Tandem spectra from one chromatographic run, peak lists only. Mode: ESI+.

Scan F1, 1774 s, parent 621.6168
above 30% of base peak: [311.277 312.243 310.264]
5-30%: [603.393 536.129]
below 5%: [563.492 604.479 276.254 577.171 403.345 613.639 294.242 585.595 595.317 578.361 561.574 229.292]

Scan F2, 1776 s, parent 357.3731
above 30% of base peak: [115.039]
5-30%: [128.953 287.004 237.983 244.088 342.718 178.212 324.386 329.859 116.106 183.036 299.916]

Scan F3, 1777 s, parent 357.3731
above 30% of base peak: [269.084 339.160 244.932 294.019]
5-30%: [194.982 287.274 99.110 266.047 163.120 299.016 274.936 321.078 233.188 167.046 243.168 264.979 211.083 113.125]

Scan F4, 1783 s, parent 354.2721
above 30% of base peak: [269.010 224.235 326.349 270.116 211.208 238.184 308.134 242.196 157.093 207.970 294.186 136.142 170.071]
5-30%: [295.192 153.084 139.060]

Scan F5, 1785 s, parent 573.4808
above 30% of base peak: [555.697 488.198 556.610 555.002]
5-30%: [528.450 510.501 513.610 515.561 294.307 441.290 485.542 538.438 443.253 564.554 255.034 527.547 517.272 313.226]

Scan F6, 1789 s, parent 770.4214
above 30% of base peak: [727.387]
5-30%: [548.327 629.423 223.006 647.444 753.467]
below 5%: [206.052 341.292 728.023 752.611]

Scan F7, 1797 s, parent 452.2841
above 30% of base peak: [407.117 434.331 435.376]
5-30%: [392.326 396.327 443.357 433.533 408.049 420.474 367.032 213.044 314.362 366.308 324.195 363.404 370.306 436.328 352.360]

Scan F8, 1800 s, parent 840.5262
above 30% of base peak: [822.570]
5-30%: [655.670 840.518 699.620 804.615 779.633 681.586]
below 5%: [663.517 341.315 310.285 761.578 823.517 742.709 797.576 753.589 208.013 482.355]

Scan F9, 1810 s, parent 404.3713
above 30% of base peak: [330.245]
5-30%: [137.018 404.373 329.242 387.266 138.021 140.107 128.954]
below 5%: [321.217 369.314 234.918 207.076 387.323 322.210]

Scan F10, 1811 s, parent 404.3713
above 30% of base peak: [330.223 404.371]
5-30%: [387.252 329.205 386.272 137.001]
below 5%: [321.286 341.239 138.024 319.745 344.239]

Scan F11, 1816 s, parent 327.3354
above 30% of base peak: [98.984]
5-30%: [233.035 174.992 215.069 153.070 109.100 146.058 97.102 105.033 217.132 276.903 312.873]

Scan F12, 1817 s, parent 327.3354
above 30% of base peak: [250.916]
5-30%: [309.234 175.033 267.147 245.037 299.211 268.920 133.104]
below 5%: [295.112 257.231 253.091 137.110 291.290 123.136 243.071 187.105 263.185 211.202]

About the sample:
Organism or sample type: Mus musculus
Mass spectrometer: LTQ Orbitrap Velos
Study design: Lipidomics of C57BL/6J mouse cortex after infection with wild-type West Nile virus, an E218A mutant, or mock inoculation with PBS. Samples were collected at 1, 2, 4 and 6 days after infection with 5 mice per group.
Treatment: wild-type West Nile virus
Time: 1 days
Material: brain cortex
Method: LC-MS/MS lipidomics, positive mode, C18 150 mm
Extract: MPLEx chloroform/methanol, lipid phase
Strain: C57BL/6J
Title: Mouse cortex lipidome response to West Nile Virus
